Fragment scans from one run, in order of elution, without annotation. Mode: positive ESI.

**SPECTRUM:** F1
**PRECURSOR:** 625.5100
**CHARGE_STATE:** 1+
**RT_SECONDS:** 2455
    143.0291=0.06
    171.0598=0.06
    173.1231=0.07
    185.0798=0.07
    239.1827=0.08
    269.2259=0.07
    313.2490=0.35
    314.2467=0.25
    315.2564=0.13
    339.2642=1.00
    368.2082=0.08
    369.2893=0.09
    520.2332=0.20
    607.6372=0.06
//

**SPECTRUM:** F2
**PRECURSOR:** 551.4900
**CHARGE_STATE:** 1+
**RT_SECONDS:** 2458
    135.1107=0.15
    137.1085=0.14
    219.2264=0.16
    220.1471=0.21
    221.2020=0.14
    237.1803=0.87
    238.2373=0.95
    239.1938=1.00
    240.2081=0.52
    241.1976=0.28
    469.4160=0.14
    477.4791=0.32
    495.3658=0.12
    533.3946=0.36
//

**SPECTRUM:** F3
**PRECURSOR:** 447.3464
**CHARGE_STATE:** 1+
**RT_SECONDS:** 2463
    85.1044=0.29
    99.0972=0.18
    141.0583=0.94
    148.9940=0.07
    167.0644=0.07
    288.3516=0.08
    289.1511=0.65
    306.0952=0.02
    307.1998=1.00
    308.0751=0.02
//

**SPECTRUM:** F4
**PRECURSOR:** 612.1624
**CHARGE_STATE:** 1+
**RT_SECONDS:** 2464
    149.0454=0.06
    221.0853=0.07
    223.0638=0.55
    225.0429=0.20
    281.0516=0.69
    285.0105=0.20
    287.0059=0.06
    297.0816=0.06
    299.0622=0.95
    301.0605=0.04
    355.0704=1.00
    356.0710=0.08
    357.0668=0.19
    402.9799=0.03
//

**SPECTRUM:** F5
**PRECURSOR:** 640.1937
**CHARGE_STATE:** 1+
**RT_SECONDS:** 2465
    280.9772=1.00
    297.0207=0.99
    299.0284=0.42
    355.1134=0.49
    371.1299=0.23
    373.1428=0.16
    455.3388=0.14
    559.5763=0.12
    576.7014=0.15
    577.5765=0.26
    583.2797=0.21
    595.1535=0.95
    621.6857=0.25
    622.4871=0.33
//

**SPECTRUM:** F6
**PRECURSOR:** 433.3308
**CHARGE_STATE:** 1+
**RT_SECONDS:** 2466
    85.1073=0.23
    99.1295=0.11
    127.0426=0.35
    141.0351=0.50
    148.9590=0.42
    275.0854=1.00
    289.0930=0.95
    293.1389=0.18
    307.1492=0.21
    320.9130=0.11
    322.9053=0.07
    415.3821=0.05
//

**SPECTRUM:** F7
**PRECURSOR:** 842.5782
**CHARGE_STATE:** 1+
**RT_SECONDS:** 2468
    549.5086=0.05
    623.5320=0.14
    624.5518=0.37
    625.5369=1.00
    626.4142=0.02
    656.9595=0.03
    657.6143=0.14
    779.5850=0.02
    797.5691=0.05
    824.6260=0.04
//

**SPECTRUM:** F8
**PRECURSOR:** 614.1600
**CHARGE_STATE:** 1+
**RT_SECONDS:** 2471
    223.0636=0.62
    225.0440=0.75
    227.0389=0.20
    281.0512=0.62
    282.0519=0.33
    283.0489=0.60
    285.0102=0.38
    287.0070=0.34
    299.0620=1.00
    300.0626=0.45
    301.0597=0.82
    355.0702=0.45
    356.0704=0.27
    357.0681=0.64
//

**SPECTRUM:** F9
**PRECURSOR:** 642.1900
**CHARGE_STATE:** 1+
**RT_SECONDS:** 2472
    195.0106=1.00
    281.1791=0.36
    283.1040=0.24
    299.1450=0.40
    355.0776=0.30
    356.0125=0.23
    371.2041=0.30
    579.5747=0.55
    593.1740=0.43
    596.4088=0.37
    597.2386=0.86
    623.5638=0.44
    624.5006=0.43
    625.4036=0.51
//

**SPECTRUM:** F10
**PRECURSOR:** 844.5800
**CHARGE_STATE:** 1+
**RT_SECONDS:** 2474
    339.2916=0.05
    486.3492=0.08
    589.4783=0.04
    624.9622=0.07
    625.6110=0.10
    626.5804=0.09
    627.6278=0.17
    649.6237=0.57
    659.6524=1.00
    660.5898=0.05
    672.5603=0.11
    781.5006=0.09
    788.5720=0.20
    826.6720=0.39
//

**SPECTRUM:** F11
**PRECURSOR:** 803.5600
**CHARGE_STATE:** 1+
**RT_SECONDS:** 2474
    125.8873=0.06
    169.1999=0.05
    184.0736=0.82
    185.0776=0.07
    194.1705=0.05
    219.1746=1.00
    220.1779=0.81
    221.1804=0.10
    296.7005=0.06
    431.8598=0.06
    443.0722=0.05
    481.2549=0.07
    612.3448=0.06
    664.9671=0.05
//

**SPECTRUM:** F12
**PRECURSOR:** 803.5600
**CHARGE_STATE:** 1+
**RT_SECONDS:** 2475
    184.0457=0.03
    203.0828=0.07
    204.1393=0.03
    219.1328=1.00
    220.1319=0.74
    221.1444=0.20
    561.1003=0.06
    562.3226=0.04
    618.4476=0.04
    729.6199=0.08
    730.4686=0.11
    784.8171=0.05
    786.3840=0.86
    787.2699=0.02
//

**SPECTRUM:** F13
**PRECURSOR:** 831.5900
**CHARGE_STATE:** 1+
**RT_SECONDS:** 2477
    184.0733=0.07
    203.1431=0.04
    219.1742=1.00
    220.1777=0.69
    221.1808=0.13
    283.0200=0.02
//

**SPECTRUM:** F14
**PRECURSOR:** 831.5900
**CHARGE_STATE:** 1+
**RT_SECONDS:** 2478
    203.1160=0.08
    204.1511=0.07
    219.1021=1.00
    220.1139=0.74
    221.1084=0.11
    283.0483=0.03
    646.7078=0.04
    659.6017=0.03
    730.4550=0.03
    771.6598=0.04
    772.5856=0.03
    786.6278=0.03
    812.6631=0.03
    813.7307=0.10
//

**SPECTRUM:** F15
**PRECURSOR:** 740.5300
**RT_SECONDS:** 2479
    300.2296=0.11
    467.3804=0.12
    523.5336=0.24
    557.5577=0.12
    599.5027=0.32
    610.3320=0.11
    659.5480=0.19
    677.6876=0.27
    680.4695=0.16
    681.5809=1.00
    682.5601=0.11
    695.5731=0.26
    722.5509=0.38
    723.5684=0.21
//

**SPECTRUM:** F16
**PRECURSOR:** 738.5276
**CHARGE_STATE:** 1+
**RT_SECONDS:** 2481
    265.2744=0.30
    310.2201=0.38
    375.3511=0.29
    482.5217=0.23
    553.3854=0.36
    566.4930=0.72
    575.4487=0.25
    597.5228=0.37
    602.5687=0.35
    657.4950=0.31
    675.6812=0.91
    693.5963=0.32
    720.5580=1.00
    721.4967=0.25
//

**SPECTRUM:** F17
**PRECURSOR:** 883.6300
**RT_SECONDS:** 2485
    282.9649=0.22
    601.5601=0.05
    621.5657=0.15
    622.5933=0.19
    623.6298=1.00
    624.5823=0.05
    664.4890=0.04
    665.4515=0.05
    698.6853=0.07
    765.5822=0.06
    796.6482=0.06
    823.6295=0.09
    842.5035=0.08
    865.4124=0.08
//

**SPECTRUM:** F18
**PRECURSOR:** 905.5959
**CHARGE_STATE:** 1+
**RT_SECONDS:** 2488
    91.0545=0.05
    95.0855=0.05
    198.9741=0.10
    203.1797=0.05
    283.0192=1.00
    286.9908=0.48
    287.9930=0.08
    313.2744=0.31
    314.2769=0.19
    599.5054=0.06
    600.5062=0.32
    623.5054=0.15
    645.4845=0.17
    765.4637=0.28
//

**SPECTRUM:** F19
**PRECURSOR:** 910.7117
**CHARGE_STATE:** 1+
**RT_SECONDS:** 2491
    282.9611=0.25
    284.9607=0.19
    626.6445=0.13
    648.5969=0.38
    649.4935=0.35
    650.6765=1.00
    651.5605=0.15
    707.6475=0.12
    765.5115=0.30
    787.5494=0.11
    825.5909=0.14
    874.5559=0.14
    892.5414=0.20
    910.7069=0.14
//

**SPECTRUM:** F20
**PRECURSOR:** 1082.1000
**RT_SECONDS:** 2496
    573.1735=0.09
    601.0483=0.39
    818.8794=0.03
    825.2411=0.03
    874.7267=0.02
    904.7997=0.02
    919.4772=0.02
    960.7738=0.02
    996.6494=0.03
    1006.8428=0.06
    1021.7474=0.04
    1046.5833=0.03
    1064.0530=0.22
    1065.1088=1.00
//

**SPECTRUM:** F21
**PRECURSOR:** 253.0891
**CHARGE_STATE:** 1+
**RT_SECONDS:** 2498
    59.0743=0.64
    168.9996=0.13
    175.1113=0.07
    177.0876=0.05
    189.1665=0.06
    193.0652=0.19
    195.0324=1.00
    197.1436=0.10
    207.2385=0.16
    211.0445=0.90
    217.2280=0.29
    225.2451=0.07
    235.1744=0.99
    236.1851=0.07
//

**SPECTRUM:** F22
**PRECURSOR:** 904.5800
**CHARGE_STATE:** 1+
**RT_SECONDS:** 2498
    95.0859=0.07
    119.0857=0.05
    123.1172=0.04
    133.1013=0.03
    203.1788=0.07
    239.2386=0.05
    268.9796=0.03
    286.9903=1.00
    287.9940=0.16
    305.0001=0.04
    313.2738=0.47
    486.2036=0.03
    582.5775=0.03
    599.5026=0.48
//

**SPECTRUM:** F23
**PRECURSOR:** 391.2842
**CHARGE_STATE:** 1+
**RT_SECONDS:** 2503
    113.0745=0.33
    148.9718=1.00
    166.9873=0.18
    261.0223=0.26
    279.1030=1.00
    279.8376=0.03
    328.2217=0.02
    373.2552=0.08
//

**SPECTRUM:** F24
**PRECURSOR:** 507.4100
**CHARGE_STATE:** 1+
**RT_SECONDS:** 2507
    155.1500=0.08
    156.0714=0.08
    253.0235=0.13
    419.0667=0.06
    444.3567=0.08
    447.3427=0.16
    448.3480=0.18
    449.3013=0.09
    461.4561=0.07
    462.4626=0.94
    471.4645=0.13
    489.4305=1.00
    490.4338=0.16
    491.2438=0.08
//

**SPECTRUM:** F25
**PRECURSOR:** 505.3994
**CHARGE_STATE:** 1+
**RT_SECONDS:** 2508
    207.1708=0.21
    281.0552=0.17
    283.1007=0.25
    300.2239=0.10
    342.2608=0.07
    347.2659=0.14
    352.2774=0.09
    359.2247=0.07
    378.3538=0.08
    381.3466=0.17
    460.4332=0.66
    469.4661=0.17
    476.0533=0.11
    487.4924=1.00
//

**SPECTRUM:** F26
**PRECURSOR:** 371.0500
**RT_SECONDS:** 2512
    128.9931=0.10
    147.0104=0.08
    195.0168=0.27
    203.0584=0.03
    241.0921=0.08
    259.1515=0.31
    269.0205=0.04
    294.9716=0.11
    310.9938=0.09
    325.2080=0.04
    328.9600=1.00
    352.3458=0.03
    353.0921=0.22
    355.0570=0.23
//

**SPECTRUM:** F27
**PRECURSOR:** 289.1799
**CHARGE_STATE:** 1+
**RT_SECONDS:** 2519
    106.1427=0.27
    107.1286=0.12
    187.1501=0.11
    226.1584=0.13
    227.1979=0.15
    229.2265=0.34
    230.1400=0.12
    243.2104=0.16
    244.1437=0.15
    245.2299=0.15
    247.1000=0.18
    261.2909=0.16
    271.2693=1.00
    272.2381=0.40
//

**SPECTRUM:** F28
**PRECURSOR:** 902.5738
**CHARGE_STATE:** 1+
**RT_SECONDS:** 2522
    286.8968=0.66
    455.3399=0.26
    456.3329=0.29
    469.4273=0.39
    470.4028=0.37
    642.6086=0.18
    717.6113=0.15
    815.5581=0.17
    816.5488=0.15
    817.5901=1.00
    842.4656=0.19
    883.8726=0.12
    884.6691=0.14
    885.5842=0.11
//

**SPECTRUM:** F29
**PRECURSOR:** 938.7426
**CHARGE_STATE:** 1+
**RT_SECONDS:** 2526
    579.3768=0.67
    587.5961=0.57
    602.4223=0.50
    675.5607=0.57
    678.7142=0.76
    679.6064=0.61
    696.5377=0.78
    793.5076=0.88
    816.4613=0.68
    848.6885=0.53
    878.7036=0.94
    880.8361=1.00
    920.9022=0.67
    921.5994=0.70
//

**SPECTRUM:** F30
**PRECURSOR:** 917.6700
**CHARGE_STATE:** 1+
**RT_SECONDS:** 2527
    469.3511=0.53
    470.3760=1.00
    471.3781=0.61
    613.0436=0.02
    869.4697=0.03
    881.5659=0.03
    899.5895=0.07
//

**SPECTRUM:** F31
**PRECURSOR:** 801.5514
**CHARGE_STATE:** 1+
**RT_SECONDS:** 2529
    203.0462=0.06
    219.0870=1.00
    560.3574=0.03
    629.5590=0.02
    727.8549=0.03
    728.5483=0.07
    782.6899=0.03
    783.7910=0.13
    784.5165=0.36
//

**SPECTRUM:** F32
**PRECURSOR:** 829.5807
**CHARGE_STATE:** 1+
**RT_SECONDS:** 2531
    203.0650=0.12
    219.1214=1.00
    363.2594=0.06
    525.1964=0.14
    599.5687=0.06
    644.5397=0.10
    645.6106=0.05
    675.2721=0.07
    769.6385=0.07
    771.5948=0.05
    784.6161=0.08
    786.5710=0.04
    811.1409=0.13
    811.8105=0.15
//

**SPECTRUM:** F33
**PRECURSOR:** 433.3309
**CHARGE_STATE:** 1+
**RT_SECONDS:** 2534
    85.0591=0.24
    99.0508=0.14
    127.0415=0.46
    141.0418=0.50
    148.9461=0.29
    210.8826=0.03
    275.0331=1.00
    289.0802=0.94
    293.1112=0.25
    307.1008=0.20
    318.9011=0.03
    320.8769=0.30
    322.8698=0.24
    415.3988=0.11
//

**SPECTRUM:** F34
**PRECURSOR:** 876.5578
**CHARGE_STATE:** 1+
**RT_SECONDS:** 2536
    91.9608=0.04
    184.0734=0.23
    198.9743=0.41
    227.2394=0.03
    343.9741=0.03
    368.8878=0.05
    447.3397=0.04
    535.2343=0.04
    606.6069=0.03
    616.5488=0.04
    742.4211=0.04
    787.1928=0.04
    791.4814=1.00
    816.4835=0.08
//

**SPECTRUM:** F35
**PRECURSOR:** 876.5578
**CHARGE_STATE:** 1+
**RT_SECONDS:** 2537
    575.6641=0.05
    577.6249=0.06
    603.8946=0.03
    613.5775=0.02
    616.6169=0.03
    691.1594=0.04
    691.8374=0.13
    789.6776=0.08
    791.5746=1.00
    816.6061=0.11
    817.4747=0.03
    818.5491=0.03
    858.6396=0.11
    859.7190=0.04
//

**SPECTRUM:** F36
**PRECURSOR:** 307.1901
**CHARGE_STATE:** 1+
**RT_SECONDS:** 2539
    85.1181=0.24
    99.1047=0.09
    141.1010=0.25
    148.9990=1.00
    166.9908=0.31
    289.1071=0.25
//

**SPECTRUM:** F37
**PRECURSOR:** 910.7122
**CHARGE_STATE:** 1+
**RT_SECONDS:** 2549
    349.0646=0.31
    648.5964=0.33
    649.6238=0.39
    650.5338=0.44
    725.6305=0.69
    751.6403=0.27
    791.5234=0.86
    816.7173=0.40
    830.3398=0.34
    849.3589=0.56
    850.4772=0.53
    866.0762=0.54
    892.7242=1.00
    893.6934=0.66
//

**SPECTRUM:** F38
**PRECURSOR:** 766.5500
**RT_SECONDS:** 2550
    106.8670=0.03
    109.1002=0.03
    184.0735=0.37
    192.0043=0.05
    237.2215=0.04
    251.8522=0.04
    290.1761=0.04
    311.2591=0.07
    313.2727=0.06
    447.3419=0.09
    549.4879=1.00
    574.7845=0.04
//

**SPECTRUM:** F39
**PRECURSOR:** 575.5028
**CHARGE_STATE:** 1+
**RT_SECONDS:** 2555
    123.0122=0.04
    135.1163=0.04
    149.0745=0.04
    161.0592=0.05
    163.0759=0.06
    175.1385=0.06
    239.1712=0.25
    245.2373=0.09
    263.1821=0.38
    313.3246=0.04
    319.2559=0.46
    501.5174=0.11
    519.5385=0.05
    575.5112=1.00
//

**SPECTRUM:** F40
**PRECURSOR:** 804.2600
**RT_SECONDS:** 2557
    281.0226=0.41
    297.0234=0.13
    341.0124=0.13
    355.0277=0.35
    371.1012=0.54
    429.0775=0.54
    445.0955=0.48
    503.0823=1.00
    519.1344=0.21
    523.2289=0.10
    524.1796=0.08
    619.6096=0.13
    741.1066=0.65
    785.6078=0.11
//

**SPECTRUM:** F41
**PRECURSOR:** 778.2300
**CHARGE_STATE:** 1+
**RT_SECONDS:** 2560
    281.0134=0.08
    355.1790=0.09
    371.0618=0.11
    372.0984=0.08
    373.0486=0.09
    429.0872=0.09
    430.1317=0.06
    431.0576=0.17
    447.1972=0.12
    503.1738=0.14
    504.1250=0.10
    505.1093=0.23
    521.1100=0.09
    743.0992=1.00
//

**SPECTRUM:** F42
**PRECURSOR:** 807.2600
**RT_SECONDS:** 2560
    281.0804=0.35
    282.0538=0.33
    356.1496=0.22
    372.1078=0.35
    373.0759=0.30
    431.1160=0.27
    432.1700=0.33
    446.1611=0.29
    447.0853=0.43
    504.1357=0.56
    505.1770=0.52
    506.1666=1.00
    743.4987=0.39
    744.2168=0.91
//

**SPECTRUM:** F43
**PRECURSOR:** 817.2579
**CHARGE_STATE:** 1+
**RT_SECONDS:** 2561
    599.5964=0.20
    600.5382=1.00
    601.5262=0.49
    633.6945=0.07
    645.5198=0.03
    800.6060=0.03
//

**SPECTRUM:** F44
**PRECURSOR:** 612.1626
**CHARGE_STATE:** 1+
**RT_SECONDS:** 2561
    149.0448=0.20
    221.0846=0.18
    223.0640=0.40
    225.0426=0.18
    239.0945=0.09
    281.0515=0.37
    285.0099=0.26
    287.0070=0.13
    299.0619=0.53
    355.0700=1.00
    356.0705=0.22
    357.0677=0.58
    402.9850=0.09
    417.0339=0.09
//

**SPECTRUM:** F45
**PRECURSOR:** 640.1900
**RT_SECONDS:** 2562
    100.1125=0.04
    223.0638=0.32
    225.0435=0.12
    248.9129=0.05
    250.0255=0.04
    255.2530=0.04
    281.0511=0.41
    285.0093=0.15
    297.0798=0.06
    299.0621=0.65
    355.0703=1.00
    373.3921=0.04
    527.4921=0.04
    576.4871=0.05
//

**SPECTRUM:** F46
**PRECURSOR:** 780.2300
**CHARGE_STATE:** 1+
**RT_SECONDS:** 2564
    282.9962=0.10
    357.1665=0.11
    373.1237=0.14
    431.1399=0.13
    432.0382=0.10
    433.1284=0.09
    447.0975=0.12
    505.0665=0.19
    506.1075=0.15
    507.0857=0.32
    520.9242=0.11
    744.3306=0.19
    745.1736=1.00
    762.5522=0.09
//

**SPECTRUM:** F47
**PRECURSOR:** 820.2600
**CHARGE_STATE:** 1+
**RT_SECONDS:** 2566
    184.0046=0.06
    195.0882=0.18
    489.2602=0.05
    575.6121=0.05
    601.7043=0.07
    602.6200=0.07
    625.6133=0.17
    626.5715=0.05
    635.6882=0.05
    647.5414=1.00
    648.5186=0.67
    665.5581=0.04
    666.5568=0.04
    802.8171=0.08
//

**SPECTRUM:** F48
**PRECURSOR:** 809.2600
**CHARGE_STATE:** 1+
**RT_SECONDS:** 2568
    283.0464=0.30
    358.0565=0.33
    373.0851=0.34
    431.1534=0.32
    432.0710=0.32
    448.1807=0.32
    505.0427=0.27
    506.1857=0.56
    507.1521=0.46
    508.1667=0.30
    623.5646=0.66
    624.6232=0.90
    637.5709=0.39
    746.2229=1.00
//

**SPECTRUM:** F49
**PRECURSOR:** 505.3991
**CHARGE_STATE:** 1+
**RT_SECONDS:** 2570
    221.0929=0.20
    223.0528=0.13
    280.9999=0.66
    281.9947=0.37
    282.9803=1.00
    299.1893=0.08
    343.0420=0.16
    417.0111=0.36
    445.3219=0.10
    459.4791=0.12
    460.3593=0.76
    487.5031=0.35
    488.4075=0.17
    489.1987=0.18
//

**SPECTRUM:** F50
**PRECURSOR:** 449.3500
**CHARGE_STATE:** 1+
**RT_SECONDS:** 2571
    85.1005=0.25
    99.1123=0.18
    141.0591=0.77
    142.0529=0.62
    143.0958=0.17
    289.1952=0.43
    290.1620=1.00
    291.1503=0.99
    307.2632=0.06
    308.2015=0.16
    309.1659=0.21
    313.3245=0.12
    431.3786=0.11
    433.0658=0.07
//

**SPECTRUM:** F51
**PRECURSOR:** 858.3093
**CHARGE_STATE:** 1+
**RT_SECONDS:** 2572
    282.9970=0.22
    575.4954=0.10
    576.6448=0.07
    598.4381=0.10
    615.7501=0.12
    649.5642=0.06
    651.5923=0.14
    673.5647=1.00
    770.4331=0.10
    771.6738=0.18
    798.6624=0.08
    822.3890=0.12
    840.0286=0.10
    840.7250=0.23
//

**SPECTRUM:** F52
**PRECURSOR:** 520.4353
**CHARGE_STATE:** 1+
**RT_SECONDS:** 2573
    155.1044=0.12
    264.2146=0.10
    281.0424=0.10
    282.1191=0.16
    390.3170=0.09
    447.4452=0.26
    457.2872=0.20
    462.4621=0.11
    474.2192=0.08
    475.4157=1.00
    491.4908=0.10
    502.4299=0.39
    503.3473=0.73
    504.2364=0.33
//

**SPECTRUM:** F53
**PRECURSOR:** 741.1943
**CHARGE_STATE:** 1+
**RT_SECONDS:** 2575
    349.2635=0.15
    485.3950=0.16
    599.4924=0.23
    600.5275=0.16
    611.4958=0.15
    642.5790=0.18
    643.4805=0.32
    681.6432=0.48
    682.5636=0.16
    683.4313=0.24
    696.5874=0.35
    704.6104=0.15
    723.2574=1.00
    724.4636=0.20
//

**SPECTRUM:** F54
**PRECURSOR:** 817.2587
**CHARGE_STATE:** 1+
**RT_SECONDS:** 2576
    184.0306=0.05
    203.1801=0.03
    219.1767=0.11
    325.1513=0.02
    449.2113=0.03
    599.5640=1.00
    600.5558=0.96
    630.7464=0.03
    632.6035=0.05
    645.3567=0.02
    688.4390=0.05
    744.3346=0.08
    757.9805=0.03
    799.7395=0.05
//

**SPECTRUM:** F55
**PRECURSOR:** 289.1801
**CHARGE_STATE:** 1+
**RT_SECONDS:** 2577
    106.1278=0.14
    107.1164=0.09
    163.0526=0.07
    177.1187=0.10
    215.0454=0.08
    227.1615=0.08
    228.2190=0.07
    229.0515=0.13
    229.9249=0.08
    231.1364=0.06
    246.1843=0.14
    253.1151=0.12
    271.2017=1.00
    272.2303=0.19
//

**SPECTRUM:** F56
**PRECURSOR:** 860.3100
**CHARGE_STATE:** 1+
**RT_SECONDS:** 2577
    575.9512=0.09
    599.8004=0.09
    600.6072=0.28
    653.8057=0.14
    675.6656=1.00
    742.8765=0.07
    761.6458=0.11
    772.6580=0.09
    773.5829=0.21
    786.7745=0.12
    802.4019=0.39
    841.6132=0.07
    842.5615=0.28
    843.7578=0.11
//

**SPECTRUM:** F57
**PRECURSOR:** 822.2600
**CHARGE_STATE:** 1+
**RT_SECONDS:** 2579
    184.0184=0.29
    483.4009=0.11
    496.3984=0.12
    575.5757=0.86
    576.5696=0.12
    591.4196=0.12
    637.6206=0.10
    648.6533=0.19
    649.6409=0.62
    650.7123=0.11
    762.4960=0.11
    763.6835=0.12
    803.6661=0.31
    804.6493=1.00
//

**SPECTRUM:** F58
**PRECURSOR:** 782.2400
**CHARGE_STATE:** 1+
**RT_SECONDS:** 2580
    183.9745=0.53
    260.1552=0.16
    346.1165=0.14
    507.1428=0.21
    564.3727=0.36
    641.6271=0.22
    746.5056=0.19
    747.2070=1.00
    763.6758=0.19
    764.7509=0.21
//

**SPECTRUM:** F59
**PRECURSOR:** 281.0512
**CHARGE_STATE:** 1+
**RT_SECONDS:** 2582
    251.0032=0.01
    265.0203=0.15
    266.9996=0.03
    281.0518=1.00
//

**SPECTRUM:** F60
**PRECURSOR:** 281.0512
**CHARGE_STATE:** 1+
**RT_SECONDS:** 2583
    105.0492=0.06
    123.0563=0.03
    165.1542=0.05
    185.2229=0.06
    207.2639=0.08
    221.2328=0.05
    235.2033=0.11
    237.2747=0.06
    239.1261=0.04
    245.2212=0.16
    262.1409=0.05
    263.1685=1.00
    264.1503=0.05
    265.0398=0.04
//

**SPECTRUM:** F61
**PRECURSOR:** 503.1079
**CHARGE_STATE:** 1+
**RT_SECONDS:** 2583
    147.0656=0.07
    149.0449=1.00
    167.0555=0.21
    221.0842=0.17
    239.0948=0.09
    281.0513=0.66
    299.0621=0.79
    326.9657=0.11
    341.0181=0.14
    344.9766=0.46
    359.0287=0.19
    415.0364=0.37
//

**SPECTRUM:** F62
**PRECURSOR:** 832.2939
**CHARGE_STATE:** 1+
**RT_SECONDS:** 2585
    124.9993=0.06
    149.0447=0.22
    184.0732=1.00
    221.0847=0.17
    225.0429=0.10
    239.0949=0.09
    281.0510=0.21
    285.0099=0.22
    299.0617=0.27
    341.0202=0.07
    344.9747=0.08
    355.0689=0.26
    359.0291=0.12
    400.9841=0.06
//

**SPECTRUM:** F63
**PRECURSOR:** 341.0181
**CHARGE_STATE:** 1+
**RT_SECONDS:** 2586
    91.0575=0.02
    324.9873=0.60
    341.0184=1.00
//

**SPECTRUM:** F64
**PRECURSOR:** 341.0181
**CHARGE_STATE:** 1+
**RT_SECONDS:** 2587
    137.0954=0.03
    211.2630=0.03
    267.2603=0.07
    281.2473=0.11
    295.2435=0.03
    296.3189=0.06
    299.0492=0.06
    304.3438=0.03
    305.2005=0.07
    322.3013=0.17
    323.1926=0.27
    324.9702=1.00
    326.0416=0.28
    341.0221=0.63
//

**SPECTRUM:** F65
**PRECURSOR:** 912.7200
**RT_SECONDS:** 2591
    287.0733=0.30
    649.4178=0.26
    651.6533=0.28
    652.5863=0.41
    727.6689=0.43
    792.5632=1.00
    793.6801=0.55
    825.6805=0.33
    826.6586=0.27
    850.9651=0.32
    869.8955=0.30
    894.5570=0.93
    895.6095=0.34
    912.7206=0.84
//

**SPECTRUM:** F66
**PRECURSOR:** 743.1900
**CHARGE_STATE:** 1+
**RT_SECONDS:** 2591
    195.0235=0.31
    382.3157=0.88
    383.2105=0.97
    549.6409=0.31
    571.5345=0.51
    601.5627=0.15
    602.6166=0.40
    644.5692=0.14
    645.6973=0.27
    684.5712=0.23
    707.6295=0.18
    715.7949=0.14
    725.3987=1.00
    726.3380=0.25
//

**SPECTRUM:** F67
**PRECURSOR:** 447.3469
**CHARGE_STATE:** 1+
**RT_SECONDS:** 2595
    85.1061=0.14
    99.0948=0.15
    141.0471=0.67
    148.9747=0.04
    289.1409=1.00
    289.8354=0.03
    307.1296=0.18
//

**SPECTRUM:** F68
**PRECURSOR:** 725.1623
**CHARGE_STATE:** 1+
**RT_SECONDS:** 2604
    183.9848=0.23
    540.4792=0.16
    552.6312=0.13
    563.4634=0.13
    599.6117=0.83
    626.7080=0.12
    627.5892=1.00
    662.6812=0.21
    665.4340=0.85
    666.5469=0.71
    667.3118=0.29
    679.4369=0.21
    706.4760=0.34
    707.5559=0.68
//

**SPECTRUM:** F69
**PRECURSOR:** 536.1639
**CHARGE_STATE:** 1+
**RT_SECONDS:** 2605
    147.0657=0.05
    149.0451=0.56
    167.0557=0.11
    221.0847=0.12
    223.0638=0.10
    225.0434=0.04
    239.0952=0.05
    281.0517=0.80
    299.0624=1.00
    326.9661=0.06
    341.0188=0.10
    344.9768=0.25
    359.0292=0.16
    415.0374=0.47
//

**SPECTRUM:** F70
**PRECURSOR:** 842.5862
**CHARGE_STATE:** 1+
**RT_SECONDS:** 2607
    198.9133=0.02
    625.5613=1.00
    626.4169=0.03
    657.5911=0.14
    797.6648=0.03
//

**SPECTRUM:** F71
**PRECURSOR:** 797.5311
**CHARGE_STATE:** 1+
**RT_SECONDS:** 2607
    95.0863=0.07
    184.0733=1.00
    185.0777=0.16
    185.1303=0.07
    195.0028=0.39
    222.0141=0.14
    295.2400=0.09
    305.9808=0.28
    313.2525=0.31
    313.2740=0.31
    369.2794=0.57
    427.0634=0.10
    625.5167=0.34
    779.5267=0.07
//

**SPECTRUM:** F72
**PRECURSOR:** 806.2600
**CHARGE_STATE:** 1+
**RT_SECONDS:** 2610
    281.0585=0.46
    283.1388=0.32
    355.0800=0.28
    371.1448=0.41
    372.1454=0.31
    373.0552=0.38
    431.0559=0.52
    445.1723=0.42
    447.0702=0.42
    503.1671=0.37
    504.1049=0.39
    505.1739=0.99
    521.2507=0.26
    743.2233=1.00
//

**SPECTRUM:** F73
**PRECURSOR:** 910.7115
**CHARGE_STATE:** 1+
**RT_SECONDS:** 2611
    282.9878=0.07
    587.4156=0.07
    650.6064=0.18
    725.5607=0.10
    770.4451=0.07
    791.5164=1.00
    792.5817=0.21
    823.7798=0.08
    825.6171=0.10
    847.3999=0.08
    848.7050=0.06
    851.1837=0.09
    892.6215=0.15
    893.6567=0.22
//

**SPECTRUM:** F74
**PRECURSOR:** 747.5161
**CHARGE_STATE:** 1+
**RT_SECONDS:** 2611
    126.9067=0.03
    148.9978=0.11
    184.0733=1.00
    185.0770=0.10
    314.2796=0.05
    416.1829=0.03
    433.2371=0.05
    434.2380=0.10
    435.2390=0.08
    463.2201=0.10
    465.2393=0.04
    621.4893=0.06
    704.7448=0.03
    736.6158=0.03
//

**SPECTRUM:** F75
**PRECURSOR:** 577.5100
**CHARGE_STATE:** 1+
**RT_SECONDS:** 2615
    163.1669=0.16
    239.0574=0.24
    240.1815=0.24
    263.2571=0.26
    264.2558=0.59
    265.2449=0.31
    319.2555=0.24
    320.1995=0.58
    321.2076=0.66
    503.4390=0.43
    517.2665=0.22
    521.4807=0.17
    559.4746=1.00
    560.2958=0.47
//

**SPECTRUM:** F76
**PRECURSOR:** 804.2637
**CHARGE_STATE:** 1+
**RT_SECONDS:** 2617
    267.0809=0.12
    281.0303=0.50
    297.1585=0.14
    341.0879=0.15
    355.0942=0.48
    371.0765=0.56
    388.9817=0.09
    429.0970=0.66
    445.1093=0.64
    503.1589=1.00
    519.2003=0.23
    739.7747=0.08
    741.1350=0.69
    786.7457=0.07
//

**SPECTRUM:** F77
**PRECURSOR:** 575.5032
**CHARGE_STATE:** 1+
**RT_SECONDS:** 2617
    135.0551=0.04
    149.0661=0.05
    163.0869=0.07
    175.1400=0.05
    189.1587=0.04
    221.1874=0.05
    239.1641=0.26
    245.1440=0.08
    249.2358=0.05
    263.1768=0.30
    313.2734=0.05
    319.2271=0.49
    501.5125=0.09
    575.5090=1.00
//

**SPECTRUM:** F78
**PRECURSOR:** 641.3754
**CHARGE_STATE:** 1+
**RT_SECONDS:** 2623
    194.9671=1.00
    195.9742=0.16
    341.2233=0.09
    377.2955=0.10
    561.5186=0.20
    579.6100=0.20
    583.7499=0.09
    584.4817=0.11
    593.1647=0.13
    597.4454=0.16
    607.4785=0.11
    623.6050=0.15
    624.6027=0.48
    625.5840=0.44
//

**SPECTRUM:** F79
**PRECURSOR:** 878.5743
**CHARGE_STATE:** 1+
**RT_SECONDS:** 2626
    286.9981=0.20
    599.6469=0.11
    605.6750=0.23
    634.6587=0.10
    693.4551=0.43
    702.5219=0.08
    733.6221=0.12
    791.4800=1.00
    792.5836=0.42
    793.5677=0.62
    794.6455=0.14
    818.5107=0.19
    860.4873=0.33
    861.6678=0.13
//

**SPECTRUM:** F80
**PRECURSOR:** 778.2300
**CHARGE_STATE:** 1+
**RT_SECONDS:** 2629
    183.9513=0.29
    281.0034=0.13
    355.0773=0.10
    357.0240=0.10
    371.1243=0.14
    373.0145=0.14
    429.0525=0.12
    431.1022=0.16
    447.1478=0.11
    504.0958=0.11
    505.1496=0.34
    637.5723=0.11
    742.6271=0.19
    743.2825=1.00
//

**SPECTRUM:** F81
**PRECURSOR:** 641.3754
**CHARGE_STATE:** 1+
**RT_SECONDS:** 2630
    195.0796=1.00
    283.2016=0.03
    339.3341=0.04
    355.2504=0.03
    495.4845=0.05
    517.4251=0.10
    547.4854=0.03
    578.5863=0.06
    581.3319=0.04
    584.5720=0.03
    596.3565=0.06
    606.7759=0.03
    623.4523=0.18
    624.5452=0.06
//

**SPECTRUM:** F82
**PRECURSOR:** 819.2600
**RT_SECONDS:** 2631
    194.8893=0.08
    198.9858=0.03
    575.5526=0.44
    601.5271=0.56
    602.5665=0.62
    625.4965=0.07
    633.6221=0.04
    634.6865=0.10
    647.5387=1.00
    665.6108=0.04
    773.4209=0.02
    774.4108=0.04
    800.6553=0.02
    801.4119=0.03
//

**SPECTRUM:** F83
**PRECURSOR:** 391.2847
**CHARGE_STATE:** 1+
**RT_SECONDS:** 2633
    113.0683=0.37
    148.9201=0.99
    166.9723=0.21
    261.0599=0.20
    279.0701=1.00
    373.2420=0.11
//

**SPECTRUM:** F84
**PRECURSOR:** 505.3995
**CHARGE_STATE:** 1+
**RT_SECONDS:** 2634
    221.1825=0.06
    282.0719=0.07
    283.1334=0.16
    301.2630=0.07
    349.2108=0.05
    417.1530=0.12
    424.5028=0.06
    449.3210=0.05
    459.5616=0.15
    460.4203=1.00
    470.7761=0.06
    487.5221=0.38
    488.4238=0.30
    497.0258=0.13
//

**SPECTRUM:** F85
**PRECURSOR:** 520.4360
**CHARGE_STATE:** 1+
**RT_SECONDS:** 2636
    155.1406=0.13
    390.3279=0.09
    419.2078=0.07
    439.4339=0.10
    447.2982=0.15
    457.3114=0.22
    460.4032=0.10
    462.3423=0.09
    463.3510=0.10
    475.2516=1.00
    476.1648=0.08
    502.3781=0.64
    503.2923=0.85
    504.1246=0.10
//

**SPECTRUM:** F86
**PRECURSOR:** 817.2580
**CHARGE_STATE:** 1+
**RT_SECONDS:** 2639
    184.0733=0.56
    185.0768=0.06
    193.0380=0.05
    195.0030=0.07
    198.9743=1.00
    216.9835=0.07
    383.2615=0.03
    387.0889=0.04
    513.2620=0.06
    515.2725=0.04
    535.2383=0.06
    537.2493=0.05
    623.5135=0.04
    716.1861=0.03
//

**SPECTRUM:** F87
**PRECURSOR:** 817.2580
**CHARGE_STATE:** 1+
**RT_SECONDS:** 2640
    184.0141=0.27
    198.9558=0.38
    535.3431=0.15
    599.6133=0.59
    600.5544=0.59
    624.7745=0.17
    630.6934=0.10
    631.6437=0.60
    632.6182=1.00
    645.5447=0.42
    701.5500=0.10
    757.5056=0.10
    798.7771=0.28
    799.6371=0.36
//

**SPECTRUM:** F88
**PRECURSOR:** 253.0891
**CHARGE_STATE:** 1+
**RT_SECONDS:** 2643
    95.1327=0.06
    111.1183=0.05
    151.0540=0.07
    153.0558=0.04
    169.0424=0.06
    181.0967=0.04
    193.0605=0.17
    194.9709=0.78
    197.0287=0.05
    210.9586=0.92
    217.1469=0.24
    221.2010=0.04
    235.1327=1.00
    236.1589=0.07
//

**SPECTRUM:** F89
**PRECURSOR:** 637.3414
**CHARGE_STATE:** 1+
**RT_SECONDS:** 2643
    243.0179=0.02
    255.0778=0.02
    281.1303=0.06
    311.1407=0.10
    337.1935=0.05
    353.1867=0.02
    367.2034=0.15
    375.1122=0.08
    385.2140=0.03
    393.0845=0.02
    431.1747=0.50
    525.1784=0.05
    581.2413=0.11
    637.3421=1.00
//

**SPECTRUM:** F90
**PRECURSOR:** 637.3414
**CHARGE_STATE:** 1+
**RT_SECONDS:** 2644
    229.0338=0.06
    285.0964=0.07
    297.1620=0.15
    311.1950=0.04
    319.0287=0.04
    353.1473=0.27
    367.1626=0.15
    375.0862=0.40
    385.2085=0.06
    417.1914=0.05
    431.1357=1.00
    432.2175=0.13
    581.2657=0.54
    619.4482=0.09
//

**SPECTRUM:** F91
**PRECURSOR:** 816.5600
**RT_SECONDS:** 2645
    184.0107=0.04
    198.9540=0.15
    535.3163=0.03
    599.5504=0.46
    624.6024=0.03
    629.6091=0.09
    630.6576=0.09
    631.6200=1.00
    632.5930=0.03
    645.6373=0.03
    663.5994=0.03
    742.5320=0.02
    798.5978=0.13
    799.6864=0.05
//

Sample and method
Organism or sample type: Mus musculus
Acquired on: LTQ Orbitrap Velos
Preparation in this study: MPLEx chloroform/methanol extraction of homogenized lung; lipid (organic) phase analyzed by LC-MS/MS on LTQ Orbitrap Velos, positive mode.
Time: 2 days
Method: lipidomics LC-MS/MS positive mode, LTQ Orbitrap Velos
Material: lung
Study: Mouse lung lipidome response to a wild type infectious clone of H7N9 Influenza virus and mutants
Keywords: omics, lipidomics, H7N9
